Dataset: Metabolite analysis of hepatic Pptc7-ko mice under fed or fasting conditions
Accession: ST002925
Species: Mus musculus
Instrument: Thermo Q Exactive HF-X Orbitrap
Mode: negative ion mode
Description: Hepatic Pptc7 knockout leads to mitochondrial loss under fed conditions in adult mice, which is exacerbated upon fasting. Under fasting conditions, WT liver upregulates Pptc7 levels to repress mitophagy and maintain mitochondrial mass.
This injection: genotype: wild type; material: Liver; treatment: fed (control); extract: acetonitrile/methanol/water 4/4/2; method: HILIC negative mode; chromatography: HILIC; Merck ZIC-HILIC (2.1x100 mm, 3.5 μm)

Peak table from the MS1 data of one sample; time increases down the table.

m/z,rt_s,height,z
295.920,883,1.0e6,-
76.969,884,1.1e6,-
76.969,888,1.1e6,-
155.035,888,8.5e5,-
136.990,889,2.5e6,-
140.985,891,1.4e6,-
91.029,891,1.3e6,-
470.885,892,9.7e5,-
84.950,894,1.6e6,-
140.985,896,1.2e6,-
136.990,896,2.4e6,-
136.935,896,6.7e5,-
172.998,897,7.3e5,-
88.039,904,1.6e6,-
136.990,904,2.3e6,-
335.902,905,6.5e5,-
140.985,905,1.0e6,-
154.966,905,8.3e5,-
136.935,908,6.8e5,-
154.875,908,2.1e6,-
155.125,908,1.9e6,-
172.809,908,1.9e6,-
173.103,908,1.7e6,1
140.907,908,9.0e5,-
141.123,908,8.2e5,-
172.917,908,7.4e5,-
155.037,909,8.5e5,-
78.958,909,7.1e5,-
101.023,909,2.2e6,-
88.039,909,1.7e6,-
124.006,909,7.7e5,-
173.000,909,7.3e5,-
74.024,909,6.6e5,-
236.953,911,2.1e6,-
442.866,911,5.9e5,1
101.023,911,2.1e6,-
84.950,912,1.5e6,-
140.985,914,1.4e6,-
101.023,914,1.9e6,1
136.990,916,2.4e6,-
120.037,916,1.3e6,-
471.882,917,7.5e5,-
91.029,919,1.2e6,-
76.969,919,1.2e6,-
140.985,920,1.3e6,-
414.821,920,1.2e6,-
211.931,920,5.9e5,-
140.985,923,1.2e6,-
101.023,924,1.7e6,-
136.935,924,6.8e5,-
214.968,926,1.1e6,-
396.864,926,8.1e5,-
628.746,927,3.2e6,1
336.898,927,2.4e6,-
156.943,927,1.6e6,-
688.713,927,1.2e6,-
95.979,929,1.4e6,-
237.950,931,1.5e6,-
136.990,932,2.8e6,-
451.874,932,8.5e5,-
84.950,934,1.7e6,-
95.979,934,1.4e6,-
154.967,934,8.8e5,-
172.917,934,8.0e5,-
172.997,936,6.0e5,-
76.969,938,1.2e6,-
91.029,939,1.2e6,-
155.037,939,8.1e5,-
101.023,940,1.9e6,-
101.023,942,1.7e6,-
412.824,943,4.7e6,-
88.039,943,1.5e6,-
474.841,943,7.4e5,-
154.875,943,3.2e6,-
172.809,943,2.7e6,-
232.693,943,1.6e6,-
140.907,943,1.3e6,-
140.985,943,1.3e6,-
154.965,943,9.2e5,-
155.129,943,9.0e5,-
172.915,943,8.2e5,-
74.024,943,6.1e5,-
127.000,944,8.2e5,-
210.931,947,4.9e6,-
140.985,947,1.3e6,-
76.969,947,1.1e6,-
374.862,947,6.0e5,-
154.967,949,6.7e5,-
91.029,950,1.0e6,-
214.913,950,7.0e5,-
91.029,952,1.2e6,-
103.039,952,6.0e5,-
509.812,953,3.5e6,-
469.885,953,3.4e6,-
490.802,953,2.7e6,1
234.928,953,2.0e6,-
552.766,953,2.0e6,-
393.904,953,1.7e6,-
630.744,953,1.3e6,-
690.711,953,6.0e5,-
547.863,954,1.1e6,-
76.969,954,1.2e6,-
155.124,955,2.1e6,-
173.103,955,1.8e6,1
140.985,955,1.4e6,-
233.152,955,1.0e6,-
141.123,955,8.7e5,-
610.790,957,8.5e5,-
172.997,958,6.3e5,-
91.029,959,1.1e6,-
91.029,962,1.2e6,-
120.037,962,1.2e6,-
154.967,963,8.6e5,-
155.037,963,8.2e5,-
140.985,963,1.1e6,-
172.917,963,7.7e5,-
124.001,965,6.7e5,-
140.985,966,1.4e6,-
130.956,967,9.6e5,-
766.690,967,6.7e5,-
140.985,968,1.4e6,-
154.964,968,8.6e5,-
91.029,969,1.0e6,-
136.935,970,6.9e5,-
120.037,970,1.2e6,-
96.969,971,1.3e6,-
155.035,972,9.3e5,-
172.998,972,8.0e5,-
373.897,974,1.6e6,-
95.979,976,1.5e6,-
91.029,977,1.1e6,-
76.969,979,1.3e6,-
127.000,982,7.4e5,-
172.915,984,7.6e5,-
136.935,985,6.8e5,-
274.880,987,1.8e6,-
173.000,987,7.8e5,-
366.885,988,1.0e6,-
101.023,990,1.5e6,-
172.917,990,8.2e5,-
141.123,991,8.0e5,-
155.129,991,6.9e5,-
310.956,991,2.8e6,-
154.967,991,8.9e5,-
136.935,992,6.8e5,-
88.987,992,6.2e5,-
91.029,993,1.1e6,-
136.990,995,2.6e6,-
155.038,995,8.0e5,-
82.953,997,4.2e6,-
235.921,997,1.3e6,-
172.914,999,7.7e5,-
136.990,1000,2.6e6,-
140.985,1000,1.3e6,-
130.956,1000,9.4e5,-
154.967,1001,7.6e5,-
209.934,1002,1.3e6,-
84.950,1003,1.6e6,-
134.046,1003,5.9e5,-
449.845,1004,1.4e6,-
551.769,1005,2.4e6,-
287.911,1005,1.0e6,-
353.857,1005,6.3e5,-
76.969,1005,1.1e6,-
116.927,1007,5.8e5,-
136.935,1007,7.2e5,-
140.985,1010,1.4e6,-
76.969,1010,1.2e6,-
154.965,1010,9.0e5,-
155.035,1013,9.7e5,-
511.809,1013,8.6e5,-
234.975,1014,2.3e6,-
140.985,1015,1.4e6,-
156.004,1017,4.4e6,-
82.953,1017,4.3e6,-
154.875,1017,3.0e6,-
172.809,1017,2.5e6,-
155.124,1017,1.9e6,-
173.103,1017,1.6e6,-
232.693,1017,1.4e6,-
140.907,1017,1.3e6,-
155.128,1017,9.3e5,-
233.152,1017,9.1e5,-
173.108,1017,7.9e5,-
310.546,1017,6.5e5,-
94.919,1018,5.8e5,-
91.029,1019,1.2e6,-
75.008,1020,6.4e5,-
432.832,1021,3.3e6,-
233.978,1021,3.0e6,-
392.907,1021,2.8e6,-
288.909,1021,2.7e6,-
352.857,1021,2.2e6,-
373.864,1021,1.5e6,-
689.712,1021,7.7e5,-
337.898,1021,5.9e5,-
295.887,1021,1.0e6,-
136.990,1022,2.6e6,1
140.985,1022,1.2e6,-
154.966,1022,9.1e5,-
172.916,1022,7.9e5,-
88.987,1025,7.5e5,-
103.039,1025,5.9e5,-
140.985,1027,1.2e6,-
155.037,1031,9.0e5,-
172.917,1031,6.6e5,-
91.029,1031,1.2e6,-
136.990,1033,2.7e6,-
227.101,1037,9.3e5,-
140.985,1039,1.6e6,-
76.969,1044,1.2e6,-
364.889,1045,2.0e6,-
140.985,1045,1.5e6,-
173.000,1046,7.1e5,-
103.039,1046,6.1e5,-
172.917,1047,6.8e5,-
76.969,1048,1.1e6,-
154.967,1048,8.2e5,-
294.942,1050,1.8e6,-
82.953,1051,4.5e6,-
157.005,1051,2.7e6,-
293.945,1052,2.5e6,1
313.898,1052,1.2e6,-
553.765,1052,6.7e5,-
136.935,1052,6.6e5,-
431.835,1052,4.6e6,-
448.846,1052,4.2e6,-
315.927,1052,3.1e6,-
510.810,1052,2.9e6,-
413.824,1052,1.5e6,-
232.693,1053,1.2e6,-
155.035,1053,9.5e5,-
492.799,1053,8.2e5,-
450.843,1054,1.1e6,-
433.831,1054,8.0e5,-
76.969,1054,1.1e6,-
84.950,1055,1.5e6,-
91.029,1055,1.0e6,-
87.008,1056,6.4e5,-
140.985,1056,1.4e6,-
136.935,1060,6.3e5,-
124.001,1060,6.0e5,-
82.953,1061,4.3e6,-
136.935,1063,7.6e5,-
172.809,1064,2.5e6,-
155.124,1064,2.4e6,-
173.103,1064,2.0e6,-
140.907,1064,1.3e6,-
140.985,1066,1.5e6,-
95.979,1068,1.7e6,-
91.029,1069,1.2e6,-
76.969,1072,1.1e6,-
96.976,1072,9.0e5,-
196.902,1072,6.6e5,-
140.985,1073,1.5e6,-
172.917,1073,7.3e5,-
173.001,1075,6.3e5,-
91.029,1075,1.0e6,-
88.987,1076,9.3e5,-
136.935,1076,6.8e5,-
91.029,1077,1.2e6,-
136.990,1079,2.6e6,-
120.037,1080,1.2e6,-
88.039,1082,1.5e6,-
101.023,1082,1.7e6,-
130.956,1082,9.9e5,-
124.006,1082,6.7e5,-
140.985,1083,1.6e6,-
155.038,1084,7.1e5,-
76.969,1086,1.1e6,-
127.000,1086,9.4e5,-
84.950,1089,1.6e6,-
154.875,1093,2.3e6,-
172.809,1093,1.7e6,-
140.907,1093,9.9e5,-
232.693,1093,9.3e5,-
91.029,1093,8.3e5,-
276.931,1093,5.9e5,-
140.985,1095,1.5e6,-
75.008,1095,8.3e5,-
133.013,1097,6.4e5,-
136.935,1097,6.1e5,-
155.037,1098,8.8e5,-
173.000,1098,7.5e5,-
136.990,1099,2.4e6,-
234.983,1099,7.5e5,-
91.029,1099,1.0e6,-
140.985,1102,1.5e6,-
76.969,1102,1.2e6,-
154.966,1102,9.4e5,-
172.916,1102,7.2e5,-
154.964,1105,8.2e5,-
141.123,1106,1.1e6,-
140.985,1107,1.4e6,-
136.990,1109,2.5e6,-
201.025,1112,2.3e6,-
140.985,1113,1.4e6,-
101.023,1114,1.9e6,-
88.039,1114,1.4e6,-
74.024,1114,7.6e5,-
91.029,1119,1.1e6,-
96.969,1119,8.9e5,-
140.985,1121,1.5e6,-
95.979,1122,1.5e6,-
232.693,1123,9.5e5,-
91.029,1123,9.5e5,-
129.055,1126,5.8e5,-
101.023,1127,1.8e6,-
88.039,1127,1.6e6,-
120.037,1128,1.2e6,-
95.979,1130,1.7e6,-
115.039,1131,6.5e5,-
136.935,1131,5.9e5,-
76.969,1133,1.1e6,-
154.966,1133,8.8e5,-
88.987,1135,1.2e6,-
140.985,1141,1.4e6,-
103.039,1142,6.9e5,-
91.029,1143,1.1e6,-
154.965,1146,9.1e5,-
172.915,1146,7.1e5,-
140.985,1146,1.5e6,-
124.006,1147,1.1e6,-
75.008,1150,7.2e5,-
120.037,1154,1.2e6,-
88.987,1158,1.4e6,-
136.990,1160,2.4e6,-
76.969,1161,9.6e5,-
173.000,1162,6.3e5,-
76.969,1164,9.3e5,-
76.969,1166,9.7e5,-
136.935,1166,6.0e5,-
120.037,1167,1.1e6,-
154.967,1167,7.2e5,-
140.985,1168,1.5e6,-
154.965,1168,9.1e5,-
120.037,1170,1.1e6,-
87.008,1172,6.7e5,-
172.916,1172,6.8e5,-
154.875,1176,2.6e6,-
155.125,1176,2.4e6,-
172.809,1176,2.0e6,-
173.103,1176,1.9e6,1
140.907,1176,1.3e6,-
141.123,1176,1.2e6,-
232.693,1176,1.1e6,-
233.152,1176,1.1e6,-
95.979,1177,1.6e6,-
91.029,1178,1.2e6,-
120.037,1179,1.2e6,-
84.950,1179,1.4e6,-
173.000,1182,7.4e5,-
120.037,1184,9.8e5,-
76.969,1184,9.4e5,-
155.035,1184,7.2e5,-
172.917,1184,6.4e5,-
154.966,1188,8.8e5,-
155.128,1188,8.4e5,-
121.028,1189,6.5e5,-
155.125,1192,1.4e6,-
173.103,1192,1.0e6,-
88.039,1193,1.5e6,-
136.990,1197,2.4e6,-
84.950,1200,1.3e6,-
103.039,1200,6.3e5,-
172.915,1201,6.6e5,-
88.987,1201,1.4e6,-
155.038,1204,6.3e5,-
155.035,1208,8.6e5,-
76.969,1209,9.4e5,-
120.037,1210,1.1e6,-
155.125,1211,1.0e6,-
172.916,1212,6.2e5,-
154.966,1213,8.9e5,-
140.985,1213,1.3e6,-
120.037,1213,1.0e6,-
76.969,1215,9.1e5,-
140.985,1216,1.3e6,-
155.128,1217,6.6e5,-
173.000,1217,5.9e5,-
88.987,1218,1.4e6,-
120.037,1218,1.2e6,-
136.990,1218,2.3e6,-
99.005,1219,1.0e6,-
154.967,1221,8.8e5,-
140.907,1222,6.8e5,-
120.037,1222,1.1e6,-
76.969,1225,9.6e5,-
88.987,1225,1.5e6,-
120.037,1225,1.1e6,-
136.990,1226,2.3e6,-
76.969,1227,9.2e5,-
140.985,1229,1.4e6,-
134.046,1231,2.2e6,-
90.027,1231,5.9e5,-
95.979,1233,1.5e6,-
88.039,1233,1.4e6,-
120.037,1235,1.1e6,-
154.875,1235,1.2e6,-
155.125,1236,1.5e6,-
